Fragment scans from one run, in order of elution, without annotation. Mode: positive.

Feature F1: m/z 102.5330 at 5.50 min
x = np.array([88.023,79.018,70.013,56.966])
intensity = np.array([17,30,9,100])

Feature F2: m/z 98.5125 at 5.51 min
x = np.array([56.965])
intensity = np.array([100])

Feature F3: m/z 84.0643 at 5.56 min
x = np.array([67.055,56.050])
intensity = np.array([5,100])

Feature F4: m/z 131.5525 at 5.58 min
x = np.array([122.019,104.009,99.004,97.008,86.097,80.993,78.998])
intensity = np.array([100,4,48,12,40,3,5])

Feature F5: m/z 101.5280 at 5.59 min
x = np.array([88.024,79.018,70.013,56.965])
intensity = np.array([17,49,15,100])

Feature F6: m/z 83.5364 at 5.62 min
x = np.array([74.996,71.095,71.091,56.050])
intensity = np.array([26,45,53,100])

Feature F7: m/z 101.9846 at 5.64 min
x = np.array([88.024,79.018,70.013,56.965])
intensity = np.array([24,48,16,100])

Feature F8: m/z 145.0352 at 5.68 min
x = np.array([145.035,122.019,121.966,104.009,97.008,78.997,62.930,60.987])
intensity = np.array([19,100,8,4,14,6,4,4])

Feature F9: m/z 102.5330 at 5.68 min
x = np.array([88.023,79.018,70.025,70.013,56.965])
intensity = np.array([19,42,8,14,100])

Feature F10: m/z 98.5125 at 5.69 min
x = np.array([57.045,56.966])
intensity = np.array([3,100])

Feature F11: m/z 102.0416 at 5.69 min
x = np.array([88.024,79.018,70.013,69.900,56.966])
intensity = np.array([21,50,11,5,100])

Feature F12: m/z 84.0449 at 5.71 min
x = np.array([84.045,56.050])
intensity = np.array([100,20])

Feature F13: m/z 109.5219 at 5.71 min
x = np.array([96.010,90.948,87.004,86.007,77.999,72.938])
intensity = np.array([11,3,100,4,12,4])

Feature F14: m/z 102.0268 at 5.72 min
x = np.array([88.024,79.018,70.013,56.966])
intensity = np.array([25,49,13,100])

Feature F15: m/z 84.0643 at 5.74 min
x = np.array([56.050])
intensity = np.array([100])

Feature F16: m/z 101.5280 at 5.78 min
x = np.array([88.024,79.018,70.013,59.061,56.965])
intensity = np.array([16,47,15,4,100])

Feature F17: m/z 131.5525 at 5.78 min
x = np.array([122.019,104.009,99.004,97.008,86.097,80.993,78.998,60.987])
intensity = np.array([100,4,47,8,44,4,5,4])

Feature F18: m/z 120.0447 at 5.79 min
x = np.array([120.044,117.136,102.092,73.897])
intensity = np.array([10,5,100,5])

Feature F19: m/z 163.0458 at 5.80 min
x = np.array([163.046,140.030,139.982,138.034,122.019,116.966,105.034,84.960,80.945])
intensity = np.array([61,100,18,8,7,5,13,6,5])

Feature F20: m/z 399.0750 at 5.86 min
x = np.array([399.074,371.079,267.054,220.028,215.023,197.012,179.001,149.060,105.034,56.965])
intensity = np.array([100,20,12,14,25,84,19,62,75,23])

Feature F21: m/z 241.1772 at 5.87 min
x = np.array([241.177,223.013,218.007,199.997,176.981,106.037,105.034,84.960,70.977,56.966])
intensity = np.array([100,4,19,32,6,4,25,4,7,8])

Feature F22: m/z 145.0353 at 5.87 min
x = np.array([145.035,122.019,121.966,104.009,97.008,78.998,62.930,60.987])
intensity = np.array([21,100,9,3,12,6,4,4])

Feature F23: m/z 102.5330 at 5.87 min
x = np.array([88.024,79.018,70.104,70.013,56.965])
intensity = np.array([18,39,9,13,100])

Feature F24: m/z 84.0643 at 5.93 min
x = np.array([69.992,56.050])
intensity = np.array([4,100])

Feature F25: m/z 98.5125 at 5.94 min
x = np.array([56.966])
intensity = np.array([100])

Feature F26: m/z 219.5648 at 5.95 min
x = np.array([215.022,197.012,179.001,163.028,106.037,105.034,95.049,56.965,53.039])
intensity = np.array([8,29,9,6,5,100,11,13,5])

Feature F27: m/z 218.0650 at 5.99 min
x = np.array([215.022,197.012,186.029,179.001,105.034,95.049,56.966,53.039])
intensity = np.array([10,38,5,9,100,9,15,4])

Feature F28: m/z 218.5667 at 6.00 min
x = np.array([215.022,198.015,197.012,186.029,179.001,106.037,105.034,95.049,56.965,53.039])
intensity = np.array([10,3,39,5,8,8,100,9,16,4])

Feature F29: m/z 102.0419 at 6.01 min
x = np.array([88.024,79.018,70.013,56.965])
intensity = np.array([23,47,13,100])

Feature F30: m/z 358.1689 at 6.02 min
x = np.array([358.168,353.163,346.661,337.655,335.152,326.147,317.141,281.142,263.131,56.966])
intensity = np.array([29,21,5,14,100,23,31,6,5,10])

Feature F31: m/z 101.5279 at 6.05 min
x = np.array([88.023,79.018,70.013,59.061,56.965])
intensity = np.array([17,47,15,3,100])

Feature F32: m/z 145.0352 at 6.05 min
x = np.array([145.035,122.019,121.966,104.009,97.008,78.998,62.930,60.987])
intensity = np.array([21,100,12,4,12,6,6,4])

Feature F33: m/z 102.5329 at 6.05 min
x = np.array([88.024,79.018,70.013,56.965])
intensity = np.array([15,40,8,100])

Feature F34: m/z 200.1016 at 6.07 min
x = np.array([177.085,176.981,169.977,165.086,158.960,146.961,135.945,128.951,57.071,55.935])
intensity = np.array([24,100,18,21,39,46,29,80,30,71])

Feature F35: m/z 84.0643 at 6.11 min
x = np.array([56.050])
intensity = np.array([100])

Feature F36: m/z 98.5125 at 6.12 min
x = np.array([57.045,56.965])
intensity = np.array([4,100])

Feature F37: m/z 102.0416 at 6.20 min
x = np.array([88.024,79.018,70.013,69.996,56.965])
intensity = np.array([24,45,15,4,100])

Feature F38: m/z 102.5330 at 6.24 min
x = np.array([88.024,79.018,70.013,56.965])
intensity = np.array([22,43,9,100])

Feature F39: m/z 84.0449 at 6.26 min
x = np.array([84.045,68.040,56.050,53.055])
intensity = np.array([100,1,23,1])

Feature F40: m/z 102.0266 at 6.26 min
x = np.array([88.024,79.018,70.013,56.966])
intensity = np.array([23,43,13,100])

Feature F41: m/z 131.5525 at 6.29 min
x = np.array([122.019,99.004,97.008,86.097,80.993,78.998,69.071])
intensity = np.array([100,56,8,65,6,4,4])

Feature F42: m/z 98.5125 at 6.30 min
x = np.array([56.966])
intensity = np.array([100])

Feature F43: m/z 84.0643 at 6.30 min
x = np.array([72.088,56.050])
intensity = np.array([6,100])

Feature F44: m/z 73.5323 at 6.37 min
x = np.array([71.547,70.724,57.034,56.050])
intensity = np.array([14,65,26,100])

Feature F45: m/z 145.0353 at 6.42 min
x = np.array([145.035,140.029,122.019,121.966,104.009,97.008,78.998,62.930,60.987])
intensity = np.array([24,3,100,20,5,14,6,9,4])

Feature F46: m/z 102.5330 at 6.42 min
x = np.array([88.024,79.018,70.013,56.965])
intensity = np.array([20,38,9,100])

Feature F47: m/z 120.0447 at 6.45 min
x = np.array([120.044,102.092,74.061])
intensity = np.array([12,100,11])

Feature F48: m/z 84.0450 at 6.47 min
x = np.array([84.045,56.050,50.992])
intensity = np.array([100,23,1])

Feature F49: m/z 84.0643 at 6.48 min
x = np.array([71.882,56.050])
intensity = np.array([6,100])

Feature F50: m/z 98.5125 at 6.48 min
x = np.array([57.045,56.965])
intensity = np.array([6,100])

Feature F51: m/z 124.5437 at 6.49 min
x = np.array([107.061,84.056,84.045,83.061])
intensity = np.array([33,16,13,100])

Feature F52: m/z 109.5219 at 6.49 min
x = np.array([96.010,90.948,87.004,86.007,77.999,72.938,69.045,67.055])
intensity = np.array([12,4,100,4,14,5,3,3])

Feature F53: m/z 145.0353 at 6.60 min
x = np.array([145.035,122.019,121.966,104.009,97.008,78.998,62.930,60.987])
intensity = np.array([23,100,26,4,14,6,12,4])

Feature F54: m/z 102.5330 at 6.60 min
x = np.array([88.024,79.018,70.888,70.013,56.966])
intensity = np.array([17,42,3,11,100])

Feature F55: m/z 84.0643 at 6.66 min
x = np.array([71.885,56.050,53.986])
intensity = np.array([11,100,6])

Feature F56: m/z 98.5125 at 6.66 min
x = np.array([70.066,57.045,56.966])
intensity = np.array([5,5,100])

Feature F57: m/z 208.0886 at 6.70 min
x = np.array([167.013,143.997,125.986,120.981,102.971,84.960,56.966])
intensity = np.array([9,23,18,4,15,100,3])

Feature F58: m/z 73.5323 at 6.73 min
x = np.array([70.028,70.024,62.757,61.947,59.224,57.034,56.050])
intensity = np.array([33,100,15,17,15,22,83])

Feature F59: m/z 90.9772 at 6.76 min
x = np.array([86.271,70.991,67.399,65.039,64.210])
intensity = np.array([21,73,20,100,21])

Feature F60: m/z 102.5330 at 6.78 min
x = np.array([88.024,79.018,70.976,70.013,56.966])
intensity = np.array([15,39,6,11,100])

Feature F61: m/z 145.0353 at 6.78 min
x = np.array([145.035,122.019,121.966,104.009,103.956,97.008,84.960,78.998,62.930,60.987])
intensity = np.array([25,100,43,4,4,14,4,7,18,4])

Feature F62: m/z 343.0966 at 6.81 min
x = np.array([320.080,302.069,297.064,279.054,271.085,253.074,197.012,149.048,105.034,56.966])
intensity = np.array([28,28,100,47,33,80,28,40,27,60])

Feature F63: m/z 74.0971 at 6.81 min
x = np.array([74.097,70.263,69.909,57.071,57.034,56.050])
intensity = np.array([100,7,1,1,5,13])

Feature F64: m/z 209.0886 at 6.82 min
x = np.array([167.013,145.000,143.997,125.986,120.981,102.971,85.964,84.960,57.071,56.965])
intensity = np.array([5,9,13,11,4,15,15,100,5,10])

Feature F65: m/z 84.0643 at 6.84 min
x = np.array([71.884,67.055,56.050])
intensity = np.array([7,8,100])

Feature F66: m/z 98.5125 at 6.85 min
x = np.array([70.066,57.045,56.966])
intensity = np.array([3,8,100])

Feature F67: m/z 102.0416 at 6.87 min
x = np.array([88.024,79.018,70.013,56.966])
intensity = np.array([25,51,14,100])

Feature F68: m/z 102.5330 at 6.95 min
x = np.array([88.023,79.018,70.013,56.966])
intensity = np.array([23,38,7,100])

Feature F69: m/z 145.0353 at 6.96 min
x = np.array([145.035,122.019,121.966,104.009,103.956,97.008,78.998,62.930])
intensity = np.array([26,100,55,5,7,14,9,27])

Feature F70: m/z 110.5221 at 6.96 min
x = np.array([99.014,97.010,96.010,88.024,88.005,87.004,77.999,72.938,60.045,56.966])
intensity = np.array([7,12,13,9,21,100,12,6,6,8])

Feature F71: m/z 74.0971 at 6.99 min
x = np.array([74.097,69.546,69.542,59.980,57.071,57.045,57.034,56.050])
intensity = np.array([100,6,7,1,1,1,9,14])

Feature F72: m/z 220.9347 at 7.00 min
x = np.array([198.001,174.985,90.977,57.071,56.966])
intensity = np.array([13,21,100,11,4])

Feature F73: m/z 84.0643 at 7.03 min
x = np.array([71.887,56.050])
intensity = np.array([13,100])

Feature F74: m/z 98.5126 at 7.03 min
x = np.array([70.066,57.045,56.965])
intensity = np.array([5,10,100])

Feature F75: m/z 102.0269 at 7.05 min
x = np.array([88.024,79.018,70.013,56.966])
intensity = np.array([22,44,14,100])

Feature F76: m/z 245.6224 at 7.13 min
x = np.array([234.114,225.109,211.098,190.093,187.112,181.087,162.062,153.057,70.981,56.966])
intensity = np.array([51,44,17,15,100,13,28,18,41,74])

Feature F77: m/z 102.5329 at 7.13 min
x = np.array([88.024,79.018,70.013,56.966])
intensity = np.array([23,44,10,100])

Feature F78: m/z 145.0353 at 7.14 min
x = np.array([145.035,122.019,121.966,120.024,103.956,97.008,84.960,78.997,62.930,60.987])
intensity = np.array([26,100,81,4,12,15,7,4,37,4])

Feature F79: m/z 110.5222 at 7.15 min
x = np.array([99.014,97.010,96.010,88.024,88.005,87.004,77.999,72.938,69.045,56.965])
intensity = np.array([7,11,14,8,25,100,16,7,7,9])

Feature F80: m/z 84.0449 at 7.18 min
x = np.array([84.045,67.904,56.050])
intensity = np.array([100,1,21])

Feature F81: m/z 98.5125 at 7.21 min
x = np.array([70.066,57.045,56.965])
intensity = np.array([3,16,100])

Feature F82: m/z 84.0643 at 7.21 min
x = np.array([69.939,56.050])
intensity = np.array([49,100])

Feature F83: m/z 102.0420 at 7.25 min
x = np.array([88.023,79.018,70.013,56.965])
intensity = np.array([19,50,14,100])

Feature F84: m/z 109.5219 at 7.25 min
x = np.array([98.014,96.010,90.948,87.004,86.007,77.999,72.938,69.045,67.055])
intensity = np.array([4,12,4,100,5,16,3,4,3])

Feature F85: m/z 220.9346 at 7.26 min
x = np.array([198.001,174.985,119.085,90.977,84.960,57.070,56.965])
intensity = np.array([6,11,4,100,4,10,6])

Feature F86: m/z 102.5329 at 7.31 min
x = np.array([88.024,79.018,70.013,56.965])
intensity = np.array([18,38,8,100])

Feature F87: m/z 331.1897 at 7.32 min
x = np.array([331.185,313.180,285.185,267.174,203.107,163.075,161.060,109.101,81.070,59.050])
intensity = np.array([100,24,55,39,64,8,7,12,8,12])

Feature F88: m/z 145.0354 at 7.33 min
x = np.array([145.035,122.019,121.966,104.009,103.956,97.008,78.998,70.993,62.930])
intensity = np.array([24,74,100,3,12,8,4,8,41])

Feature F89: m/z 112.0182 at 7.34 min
x = np.array([112.018,98.007,97.010,89.002,77.013,70.066,61.040,56.966,52.909])
intensity = np.array([30,58,6,100,24,7,8,10,5])

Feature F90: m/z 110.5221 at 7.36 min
x = np.array([99.014,97.010,96.010,88.023,88.005,87.004,77.999,72.938,69.045,56.965])
intensity = np.array([9,14,10,6,27,100,13,9,5,6])

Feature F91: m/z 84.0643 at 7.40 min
x = np.array([71.056,56.050])
intensity = np.array([5,100])

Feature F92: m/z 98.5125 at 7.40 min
x = np.array([57.045,56.966,56.050,55.055])
intensity = np.array([16,100,3,5])

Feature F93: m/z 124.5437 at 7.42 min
x = np.array([107.061,84.056,84.045,83.061])
intensity = np.array([35,23,18,100])

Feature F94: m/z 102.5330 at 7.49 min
x = np.array([88.023,79.018,70.013,56.965])
intensity = np.array([15,41,10,100])

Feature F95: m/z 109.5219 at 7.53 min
x = np.array([98.014,96.010,90.948,87.004,86.007,77.999,74.998,72.938,69.045,67.055])
intensity = np.array([4,12,4,100,5,13,3,4,5,4])

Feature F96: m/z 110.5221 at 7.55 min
x = np.array([99.014,97.010,96.010,90.948,88.005,87.004,77.999,72.938,69.045,56.965])
intensity = np.array([5,21,12,5,31,100,16,6,7,5])

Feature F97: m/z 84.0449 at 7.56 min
x = np.array([84.045,71.950,56.050])
intensity = np.array([100,1,24])

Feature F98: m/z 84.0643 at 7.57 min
x = np.array([75.995,56.050])
intensity = np.array([6,100])

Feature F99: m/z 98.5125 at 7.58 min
x = np.array([70.066,57.045,56.965,56.050])
intensity = np.array([5,7,100,4])

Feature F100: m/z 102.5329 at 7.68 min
x = np.array([88.023,79.018,70.013,56.965])
intensity = np.array([18,34,9,100])

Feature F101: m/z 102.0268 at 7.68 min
x = np.array([88.024,79.018,70.013,56.965])
intensity = np.array([24,45,12,100])

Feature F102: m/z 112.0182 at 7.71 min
x = np.array([112.018,100.012,98.008,95.024,89.002,88.005,84.082,77.013,68.008,56.966])
intensity = np.array([20,5,51,4,100,6,4,7,6,6])

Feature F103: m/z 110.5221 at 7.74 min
x = np.array([99.014,97.010,96.010,90.948,88.005,87.004,77.999,72.938,69.045,56.965])
intensity = np.array([11,22,13,4,45,100,15,7,6,3])

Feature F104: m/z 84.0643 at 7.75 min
x = np.array([71.954,56.050])
intensity = np.array([8,100])

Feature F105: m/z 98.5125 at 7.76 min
x = np.array([57.045,56.965,56.050,55.055])
intensity = np.array([32,100,7,7])

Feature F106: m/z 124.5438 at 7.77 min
x = np.array([107.061,84.056,84.045,83.061])
intensity = np.array([30,20,15,100])

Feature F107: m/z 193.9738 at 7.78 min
x = np.array([135.044,107.049,58.066])
intensity = np.array([100,19,29])

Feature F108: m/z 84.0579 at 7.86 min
x = np.array([84.056,79.925,66.067,56.050])
intensity = np.array([100,4,3,60])

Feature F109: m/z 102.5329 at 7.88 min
x = np.array([88.024,79.018,70.013,56.965])
intensity = np.array([17,35,9,100])

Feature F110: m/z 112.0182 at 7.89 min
x = np.array([112.018,100.013,98.007,89.002,88.005,79.997,56.966])
intensity = np.array([27,4,50,100,10,5,3])

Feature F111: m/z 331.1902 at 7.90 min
x = np.array([331.186,313.180,285.184,267.173,225.128,203.107,165.091,163.075,133.101,81.070])
intensity = np.array([100,23,36,16,11,61,11,6,6,7])

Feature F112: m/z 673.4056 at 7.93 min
x = np.array([673.404,375.213,373.199,371.181,357.204,355.187,341.407,339.191,321.181,285.184])
intensity = np.array([100,3,5,4,15,12,2,11,9,2])

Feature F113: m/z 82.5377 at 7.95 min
x = np.array([72.835,68.748,65.152,56.050,55.055,52.551])
intensity = np.array([11,10,11,100,63,11])

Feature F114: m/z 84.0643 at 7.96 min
x = np.array([56.050])
intensity = np.array([100])

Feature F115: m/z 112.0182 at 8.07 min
x = np.array([112.019,101.012,98.008,97.010,89.002,88.005])
intensity = np.array([18,5,62,5,100,6])

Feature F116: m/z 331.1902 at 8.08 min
x = np.array([331.186,313.180,285.184,267.174,225.127,203.107,165.091,163.075,81.070,59.050])
intensity = np.array([100,17,37,16,10,59,9,11,10,6])

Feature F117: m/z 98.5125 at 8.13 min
x = np.array([70.065,57.045,56.966])
intensity = np.array([26,97,100])

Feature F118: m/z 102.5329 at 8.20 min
x = np.array([88.024,79.018,70.013,56.965])
intensity = np.array([18,40,6,100])

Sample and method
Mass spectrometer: Q Exactive Plus
Study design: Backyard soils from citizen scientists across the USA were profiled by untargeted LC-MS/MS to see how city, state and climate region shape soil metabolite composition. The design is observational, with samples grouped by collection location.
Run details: extract: methanol/dichloromethane/ethyl acetate/acetonitrile 1:1:1:1; state: OK; method: C18 reverse phase, positive mode, Q Exactive Plus; material: backyard soil; setting: city: Norman
Dataset: Universtiy of Oklahoma USA soils 2019
